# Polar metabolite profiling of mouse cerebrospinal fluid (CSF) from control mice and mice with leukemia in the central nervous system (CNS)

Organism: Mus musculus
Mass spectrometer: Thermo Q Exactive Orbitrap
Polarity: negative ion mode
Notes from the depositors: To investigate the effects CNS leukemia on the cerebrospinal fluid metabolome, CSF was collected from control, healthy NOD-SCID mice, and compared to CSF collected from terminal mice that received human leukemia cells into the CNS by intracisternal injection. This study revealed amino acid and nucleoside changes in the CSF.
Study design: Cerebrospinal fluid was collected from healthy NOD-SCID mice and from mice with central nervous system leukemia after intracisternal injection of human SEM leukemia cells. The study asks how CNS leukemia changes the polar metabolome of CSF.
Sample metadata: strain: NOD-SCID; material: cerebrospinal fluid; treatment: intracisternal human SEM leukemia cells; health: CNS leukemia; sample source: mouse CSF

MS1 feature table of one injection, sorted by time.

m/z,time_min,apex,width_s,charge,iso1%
772.250,17.26,1.3e6,25,-,-
873.383,17.26,1.2e6,19,-,-
100.002,17.26,1.2e6,27,-,-
792.245,17.26,1.2e6,24,-,-
692.786,17.26,1.2e6,32,-,-
789.408,17.26,1.2e6,21,-,-
70.030,17.26,1.1e6,10,-,-
932.699,17.26,1.0e6,25,-,-
389.878,17.26,7.9e5,19,-,-
813.738,17.26,7.4e5,24,-,-
917.703,17.26,5.1e5,17,-,-
204.971,17.26,5.1e5,33,-,-
951.193,17.26,4.9e5,6,-,-
898.710,17.26,4.8e5,25,-,-
272.922,17.29,5.5e6,40,-,-
579.812,17.29,5.4e6,26,1,12
791.744,17.29,5.0e6,27,-,-
844.727,17.29,4.7e6,25,-,-
368.384,17.29,4.1e6,29,-,-
897.708,17.29,4.0e6,25,-,-
401.370,17.29,3.8e6,32,1,11
124.002,17.29,3.5e6,35,-,-
758.758,17.29,3.1e6,29,-,-
402.873,17.29,2.7e6,36,-,-
802.745,17.29,2.0e6,29,-,-
931.697,17.29,2.0e6,27,-,-
547.828,17.29,1.8e6,32,-,-
983.677,17.29,1.6e6,24,-,-
134.973,17.29,1.1e6,49,-,-
508.835,17.29,1.0e6,34,-,-
683.444,17.29,9.7e5,24,-,-
601.807,17.29,9.4e5,13,-,-
156.955,17.29,9.3e5,29,-,-
91.639,17.29,8.5e5,29,-,-
183.984,17.29,8.2e5,22,-,-
356.905,17.29,7.0e5,15,-,-
91.638,17.29,6.6e5,29,-,-
653.795,17.29,6.0e5,17,-,-
103.413,17.29,5.1e5,27,-,-
353.978,17.29,5.0e5,7,-,-
315.402,17.29,4.9e5,16,-,-
686.281,17.31,1.5e6,25,-,-
378.887,17.31,1.1e6,36,-,-
738.760,17.32,6.2e6,25,-,-
652.792,17.32,5.2e6,31,-,-
654.791,17.32,2.3e6,24,-,-
666.283,17.32,1.9e6,24,-,-
950.692,17.32,1.8e6,25,-,-
826.734,17.32,1.3e6,30,-,-
311.930,17.32,1.1e6,19,-,-
760.758,17.32,1.0e6,25,-,-
161.976,17.32,9.9e5,21,-,-
190.944,17.32,9.9e5,38,-,-
895.373,17.32,9.0e5,16,-,-
732.095,17.32,8.6e5,16,-,-
377.903,17.32,7.2e5,19,-,-
878.714,17.32,6.9e5,29,-,-
102.990,17.32,6.7e5,19,-,-
400.847,17.34,1.0e6,34,-,-
145.984,17.34,5.8e6,46,-,-
480.854,17.34,5.0e6,31,1,7
368.885,17.34,2.6e6,30,-,-
613.301,17.34,1.8e6,25,1,15
633.297,17.34,1.7e6,25,-,-
838.062,17.34,1.5e6,16,-,-
739.262,17.34,1.4e6,27,2,54
860.052,17.34,1.3e6,21,-,-
167.961,17.34,1.1e6,44,-,-
767.419,17.34,1.0e6,19,-,-
548.829,17.34,8.8e5,31,-,-
246.942,17.34,8.5e5,19,-,-
228.917,17.34,6.1e5,18,-,-
387.879,17.34,6.0e5,15,-,-
845.730,17.34,6.0e5,25,-,-
931.195,17.34,5.8e5,17,-,-
124.972,17.34,5.6e5,43,-,-
508.850,17.34,5.2e5,21,-,-
96.988,17.37,5.2e6,36,-,-
295.907,17.37,3.7e6,39,-,-
230.936,17.37,2.6e6,42,-,-
348.888,17.37,2.5e6,32,-,-
271.938,17.37,1.5e6,19,-,-
228.944,17.37,1.1e6,40,-,-
878.214,17.37,8.1e5,27,-,-
101.989,17.37,7.5e5,40,-,-
454.352,17.37,6.4e5,3,-,-
314.900,17.40,5.6e6,32,-,-
229.935,17.40,4.3e6,41,-,-
441.865,17.40,3.2e6,35,-,-
507.836,17.40,2.2e6,35,-,-
295.405,17.40,1.4e6,29,-,-
270.929,17.40,1.2e6,30,-,-
165.973,17.40,1.2e6,22,-,-
866.722,17.40,1.1e6,22,-,-
334.880,17.40,1.0e6,35,-,-
560.819,17.40,9.2e5,30,-,-
590.816,17.40,8.9e5,29,-,-
754.087,17.40,8.8e5,22,-,-
749.766,17.40,8.4e5,13,-,-
633.797,17.40,8.3e5,25,-,-
580.314,17.40,8.1e5,24,-,-
574.821,17.40,7.1e5,29,-,-
185.972,17.40,5.4e5,27,-,-
226.018,17.42,5.9e6,99,-,-
296.908,17.42,1.7e6,38,-,-
442.865,17.42,1.7e6,35,-,-
162.953,17.42,1.4e6,36,-,-
719.266,17.42,1.3e6,29,-,-
686.781,17.42,1.0e6,17,-,-
248.013,17.42,9.9e5,25,-,-
294.887,17.42,7.2e5,41,-,-
182.041,17.42,6.5e5,22,-,-
334.913,17.42,5.9e5,32,-,-
400.891,17.42,5.2e5,17,-,-
354.893,17.42,4.8e5,8,-,-
190.955,17.45,3.9e6,48,-,-
121.070,17.45,2.1e6,48,-,-
970.687,17.45,1.7e6,29,-,-
230.947,17.45,9.5e5,10,-,-
294.921,17.45,8.3e5,39,-,-
123.971,17.45,7.8e5,41,-,-
334.918,17.45,7.2e5,36,-,-
171.960,17.45,6.6e5,43,-,-
168.962,17.45,6.3e5,43,-,-
855.731,17.45,5.6e5,22,-,-
70.030,17.47,1.6e6,38,-,-
885.699,17.47,9.2e5,16,-,-
335.398,17.47,8.6e5,10,-,-
693.766,17.50,1.4e6,16,-,-
832.716,17.50,9.1e5,13,-,-
88.040,17.50,7.8e5,49,-,-
228.941,17.50,7.4e5,5,-,-
225.969,17.50,5.0e5,5,-,-
726.751,17.53,1.6e6,14,-,-
129.019,17.53,1.4e6,8,-,-
779.734,17.53,9.4e5,16,-,-
168.973,17.53,5.0e5,46,-,-
228.923,17.55,1.3e6,35,-,-
587.799,17.55,8.9e5,14,-,-
124.002,17.58,2.5e6,19,-,-
640.782,17.58,1.6e6,15,-,-
852.716,17.58,9.1e5,14,-,-
799.731,17.58,8.6e5,16,-,-
260.952,17.58,6.4e5,8,-,-
356.874,17.58,5.8e5,15,-,-
564.799,17.58,5.0e5,15,-,-
227.966,17.58,4.9e5,13,-,-
673.770,17.60,1.5e6,16,1,25
376.372,17.60,4.9e5,11,-,-
408.856,17.61,6.2e6,16,1,10
355.873,17.61,5.4e6,17,-,-
375.870,17.61,4.5e6,17,-,-
628.773,17.61,4.4e6,19,1,10
562.800,17.61,4.1e6,19,1,10
734.738,17.61,2.0e6,17,-,-
620.786,17.61,1.9e6,15,-,-
946.670,17.61,1.8e6,16,-,-
746.747,17.61,1.3e6,16,-,-
567.803,17.61,1.3e6,19,-,-
162.968,17.61,1.0e6,10,-,-
461.838,17.61,8.8e5,17,-,-
188.956,17.61,6.8e5,44,-,-
575.790,17.61,6.3e5,13,-,-
438.930,17.61,6.1e5,19,-,-
754.735,17.61,6.0e5,10,-,-
905.695,17.61,5.9e5,14,-,-
880.697,17.61,5.5e5,13,-,-
409.357,17.63,5.9e5,14,-,-
522.807,17.63,5.8e6,20,-,-
840.705,17.63,3.4e6,17,-,-
129.019,17.63,1.5e6,6,-,-
342.884,17.63,8.7e5,19,1,18
288.896,17.63,7.7e5,24,-,-
356.375,17.63,6.7e5,12,-,-
302.891,17.63,5.6e5,11,-,-
156.955,17.63,5.4e5,5,-,-
457.839,17.63,5.2e5,15,-,-
351.874,17.63,5.1e5,21,-,-
701.753,17.66,5.3e5,10,-,-
668.765,17.68,9.3e5,19,-,-
105.019,17.69,3.9e6,6,-,-
418.841,17.69,1.1e6,18,-,-
500.825,17.69,8.8e5,20,-,-
180.932,17.69,5.7e5,27,-,-
376.870,17.69,5.3e5,14,-,-
578.774,17.71,6.8e5,16,-,-
312.876,17.71,1.1e6,22,-,-
257.982,17.71,1.1e6,4,-,-
206.912,17.71,9.9e5,27,-,-
416.948,17.71,8.6e5,8,1,16
259.985,17.71,6.0e5,19,-,-
750.714,17.71,5.4e5,21,-,-
284.899,17.74,1.6e6,22,-,-
145.014,17.74,1.4e6,17,-,-
472.809,17.74,1.2e6,19,-,-
363.860,17.74,9.1e5,17,-,-
352.869,17.74,7.7e5,15,-,-
856.679,17.74,7.2e5,18,-,-
644.747,17.74,7.1e5,19,-,-
417.846,17.74,7.0e5,19,-,-
